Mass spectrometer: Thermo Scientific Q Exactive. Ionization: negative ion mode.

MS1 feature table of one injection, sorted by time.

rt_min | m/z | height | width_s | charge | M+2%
14.20 | 284.268 | 1.2e5 | 4 | - | -
14.20 | 269.212 | 8.4e4 | 2 | - | -
14.20 | 297.244 | 7.8e4 | 2 | - | -
14.20 | 124.040 | 7.6e4 | 3 | - | -
14.20 | 164.072 | 7.3e4 | 3 | - | -
14.20 | 124.052 | 6.8e4 | 3 | - | -
14.20 | 119.077 | 6.5e4 | 7 | - | -
14.20 | 299.202 | 6.0e4 | 3 | - | -
14.20 | 136.863 | 5.6e4 | 139 | - | -
14.20 | 125.036 | 5.5e4 | 3 | - | -
14.20 | 241.108 | 4.9e4 | 2 | - | -
14.20 | 390.294 | 4.8e4 | 9 | - | -
14.20 | 97.041 | 4.8e4 | 5 | - | -
14.20 | 151.051 | 4.8e4 | 5 | - | -
14.20 | 118.051 | 4.5e4 | 2 | - | -
14.20 | 158.082 | 4.5e4 | 3 | - | -
14.20 | 110.036 | 4.5e4 | 4 | - | -
14.20 | 346.260 | 4.4e4 | 4 | - | -
14.20 | 122.061 | 4.4e4 | 13 | - | -
14.20 | 144.067 | 4.2e4 | 3 | - | -
14.20 | 271.228 | 4.1e4 | 2 | - | -
14.20 | 92.025 | 4.0e4 | 2 | - | -
14.20 | 181.062 | 4.0e4 | 4 | - | -
14.20 | 352.213 | 3.9e4 | 3 | - | -
14.20 | 273.134 | 3.8e4 | 4 | - | -
14.20 | 291.145 | 3.8e4 | 18 | - | -
14.20 | 221.067 | 3.8e4 | 4 | - | -
14.20 | 127.051 | 3.8e4 | 2 | - | -
14.20 | 165.067 | 3.5e4 | 2 | - | -
14.20 | 153.067 | 3.3e4 | 2 | - | -
14.20 | 92.034 | 3.3e4 | 2 | - | -
14.20 | 102.020 | 3.2e4 | 2 | - | -
14.20 | 137.072 | 3.2e4 | 3 | - | -
14.20 | 197.093 | 3.1e4 | 4 | - | -
14.21 | 102.056 | 1.3e5 | 6 | - | -
14.21 | 88.040 | 6.5e4 | 4 | - | -
14.23 | 105.955 | 8.1e4 | 4 | - | -
14.24 | 148.906 | 7.7e4 | 5 | - | -
14.25 | 98.974 | 3.3e4 | 16 | - | -
14.28 | 141.071 | 1.6e5 | 4 | - | -
14.28 | 121.074 | 3.7e4 | 6 | - | -
14.28 | 120.988 | 3.5e4 | 15 | - | -
14.29 | 148.906 | 7.4e4 | 6 | - | -
14.32 | 83.001 | 4.0e4 | 68 | - | -
14.35 | 140.963 | 1.7e5 | 6 | 1 | -
14.39 | 148.906 | 7.3e4 | 9 | - | -
14.40 | 105.955 | 7.3e4 | 4 | - | -
14.42 | 121.040 | 3.3e4 | 3 | - | -
14.45 | 141.071 | 1.5e5 | 6 | - | -
14.46 | 181.009 | 9.3e4 | 98 | - | -
14.46 | 105.955 | 8.3e4 | 4 | - | -
14.49 | 171.139 | 1.0e5 | 68 | - | -
14.51 | 105.955 | 8.3e4 | 3 | - | -
14.53 | 140.963 | 1.7e5 | 8 | - | -
14.56 | 98.025 | 3.0e5 | 2 | - | -
14.56 | 111.020 | 2.9e5 | 3 | - | -
14.56 | 74.024 | 2.4e5 | 3 | - | -
14.56 | 122.033 | 2.4e5 | 21 | 1 | -
14.56 | 141.070 | 1.6e5 | 9 | - | -
14.56 | 116.035 | 1.6e5 | 3 | - | -
14.56 | 124.040 | 1.3e5 | 2 | - | -
14.56 | 123.057 | 1.2e5 | 7 | - | -
14.56 | 94.030 | 1.2e5 | 3 | - | -
14.56 | 124.052 | 1.1e5 | 3 | - | -
14.56 | 87.020 | 8.2e4 | 4 | - | -
14.56 | 136.040 | 7.6e4 | 4 | - | -
14.56 | 88.004 | 7.4e4 | 3 | - | -
14.56 | 269.212 | 7.2e4 | 3 | - | -
14.56 | 86.025 | 6.6e4 | 2 | - | -
14.56 | 125.036 | 6.4e4 | 4 | - | -
14.56 | 164.072 | 6.2e4 | 3 | - | -
14.56 | 110.036 | 5.4e4 | 4 | - | -
14.56 | 119.077 | 5.3e4 | 5 | - | -
14.56 | 151.051 | 5.2e4 | 4 | - | -
14.56 | 144.067 | 5.0e4 | 3 | - | -
14.56 | 97.000 | 4.9e4 | 14 | - | -
14.56 | 158.082 | 4.7e4 | 3 | - | -
14.56 | 83.049 | 4.7e4 | 15 | - | -
14.56 | 144.045 | 4.7e4 | 3 | - | -
14.56 | 165.067 | 3.7e4 | 3 | - | -
14.56 | 197.093 | 3.6e4 | 4 | - | -
14.56 | 116.973 | 3.4e4 | 3 | - | -
14.57 | 102.056 | 1.6e5 | 5 | - | -
14.57 | 105.955 | 8.4e4 | 3 | - | -
14.57 | 88.040 | 7.1e4 | 3 | - | -
14.57 | 97.041 | 5.6e4 | 4 | - | -
14.57 | 139.051 | 3.3e4 | 5 | - | -
14.58 | 120.988 | 3.9e4 | 7 | - | -
14.58 | 83.001 | 3.6e4 | 18 | - | -
14.58 | 98.974 | 3.1e4 | 6 | - | -
14.62 | 148.906 | 8.1e4 | 6 | - | -
14.66 | 105.955 | 7.6e4 | 9 | - | -
14.66 | 121.039 | 3.7e4 | 26 | - | -
14.68 | 140.963 | 1.7e5 | 9 | 1 | -
14.81 | 105.955 | 7.1e4 | 4 | - | -
14.81 | 204.971 | 6.9e4 | 96 | - | -
14.82 | 141.071 | 1.7e5 | 31 | - | -
14.82 | 97.000 | 4.7e4 | 11 | - | -
14.82 | 119.077 | 4.5e4 | 18 | - | -
14.83 | 148.906 | 7.6e4 | 11 | - | -
14.83 | 162.960 | 6.7e4 | 76 | - | -
14.85 | 115.004 | 4.8e4 | 39 | - | -
14.88 | 228.932 | 3.1e4 | 90 | - | -
14.89 | 140.964 | 1.6e5 | 9 | - | -
14.89 | 105.955 | 7.4e4 | 3 | - | -
14.89 | 148.906 | 7.0e4 | 4 | - | -
14.89 | 97.001 | 4.2e4 | 4 | - | -
14.91 | 156.998 | 8.4e4 | 37 | - | -
14.96 | 148.906 | 7.8e4 | 4 | - | -
15.00 | 105.955 | 8.5e4 | 6 | - | -
15.01 | 119.077 | 4.8e4 | 13 | - | -
15.02 | 246.981 | 4.8e4 | 107 | - | -
15.03 | 121.039 | 3.7e4 | 25 | - | -
15.06 | 141.070 | 1.5e5 | 5 | - | -
15.07 | 140.963 | 1.6e5 | 4 | - | -
15.07 | 148.906 | 7.7e4 | 6 | - | -
15.11 | 105.955 | 7.7e4 | 9 | - | -
15.13 | 156.998 | 8.7e4 | 22 | - | -
15.14 | 198.954 | 3.5e4 | 133 | - | -
15.16 | 140.963 | 1.1e5 | 6 | - | -
15.16 | 121.039 | 3.2e4 | 5 | - | -
15.19 | 105.955 | 6.8e4 | 3 | - | -
15.20 | 141.071 | 1.6e5 | 8 | - | -
15.20 | 148.906 | 7.1e4 | 8 | - | -
15.20 | 119.077 | 4.3e4 | 11 | - | -
15.34 | 119.077 | 2.3e5 | 2 | - | -
15.34 | 141.071 | 2.1e5 | 4 | - | -
15.34 | 116.035 | 1.7e5 | 2 | - | -
15.34 | 121.039 | 1.5e5 | 2 | - | -
15.34 | 118.993 | 1.5e5 | 2 | - | -
15.34 | 130.051 | 1.4e5 | 2 | - | -
15.34 | 112.041 | 1.3e5 | 10 | - | -
15.34 | 158.082 | 1.1e5 | 2 | - | -
15.34 | 144.067 | 1.0e5 | 2 | - | -
15.34 | 92.034 | 9.3e4 | 2 | - | -
15.34 | 100.004 | 8.0e4 | 10 | - | -
15.34 | 83.049 | 6.1e4 | 5 | - | -
15.34 | 172.098 | 6.0e4 | 4 | - | -
15.34 | 127.015 | 5.0e4 | 3 | - | -
15.34 | 153.017 | 4.6e4 | 4 | - | -
15.34 | 142.051 | 4.5e4 | 4 | - | -
15.34 | 186.113 | 4.1e4 | 6 | - | -
15.34 | 116.973 | 3.9e4 | 7 | - | -
15.34 | 83.000 | 3.9e4 | 4 | - | -
15.34 | 89.051 | 3.7e4 | 4 | - | -
15.34 | 201.113 | 3.3e4 | 22 | - | -
15.35 | 97.000 | 5.9e4 | 7 | - | -
15.35 | 121.073 | 5.6e4 | 4 | - | -
15.35 | 86.025 | 4.6e4 | 10 | - | -
15.35 | 120.987 | 3.6e4 | 4 | - | -
15.37 | 140.963 | 2.0e5 | 4 | - | -
15.38 | 156.999 | 7.5e4 | 6 | - | -
15.40 | 105.955 | 9.0e4 | 24 | - | -
15.40 | 117.075 | 3.8e4 | 10 | - | -
15.40 | 83.050 | 3.3e4 | 6 | - | -
15.41 | 184.098 | 1.2e5 | 12 | - | -
15.41 | 96.939 | 6.5e4 | 5 | - | -
15.41 | 181.062 | 3.2e4 | 11 | - | -
15.42 | 74.024 | 1.7e5 | 14 | - | -
15.42 | 102.056 | 1.5e5 | 36 | - | -
15.42 | 129.077 | 7.0e4 | 7 | - | -
15.42 | 88.040 | 6.8e4 | 21 | - | -
15.42 | 97.041 | 6.2e4 | 11 | - | -
15.42 | 144.045 | 4.4e4 | 7 | - | -
15.42 | 111.057 | 3.6e4 | 8 | - | -
15.42 | 99.047 | 3.3e4 | 10 | - | -
15.43 | 141.070 | 1.9e5 | 5 | - | -
15.43 | 119.076 | 8.6e4 | 5 | - | -
15.43 | 97.000 | 6.8e4 | 5 | - | -
15.43 | 299.202 | 5.0e4 | 23 | - | -
15.44 | 148.906 | 6.8e4 | 18 | - | -
15.44 | 213.015 | 5.5e4 | 344 | - | -
15.45 | 140.964 | 2.1e5 | 9 | - | -
15.45 | 83.001 | 5.2e4 | 10 | - | -
15.45 | 299.006 | 3.2e4 | 15 | - | -
15.45 | 189.077 | 3.2e4 | 36 | - | -
15.46 | 269.212 | 1.7e5 | 2 | - | -
15.46 | 297.243 | 1.3e5 | 2 | 1 | -
15.46 | 158.082 | 1.3e5 | 2 | - | -
15.46 | 137.036 | 1.2e5 | 10 | - | -
15.46 | 144.067 | 1.2e5 | 2 | - | -
15.46 | 124.040 | 1.2e5 | 3 | - | -
15.46 | 124.052 | 1.1e5 | 7 | - | -
15.46 | 271.228 | 1.1e5 | 2 | - | -
15.46 | 213.150 | 1.0e5 | 2 | - | -
15.46 | 164.072 | 1.0e5 | 6 | - | -
15.46 | 159.103 | 9.5e4 | 2 | - | -
15.46 | 145.098 | 8.8e4 | 2 | - | -
15.46 | 173.082 | 8.4e4 | 12 | - | -
15.46 | 118.051 | 7.7e4 | 2 | - | -
15.46 | 139.020 | 7.4e4 | 4 | - | -
15.46 | 172.098 | 7.4e4 | 2 | - | -
15.46 | 131.091 | 6.7e4 | 10 | - | -
15.46 | 110.036 | 6.7e4 | 12 | - | -
15.46 | 173.118 | 6.5e4 | 4 | - | -
15.46 | 92.012 | 6.2e4 | 4 | - | -
15.46 | 299.259 | 5.3e4 | 6 | - | -
15.46 | 137.061 | 5.0e4 | 2 | - | -
15.46 | 197.093 | 4.3e4 | 4 | - | -
15.46 | 187.134 | 3.8e4 | 5 | - | -
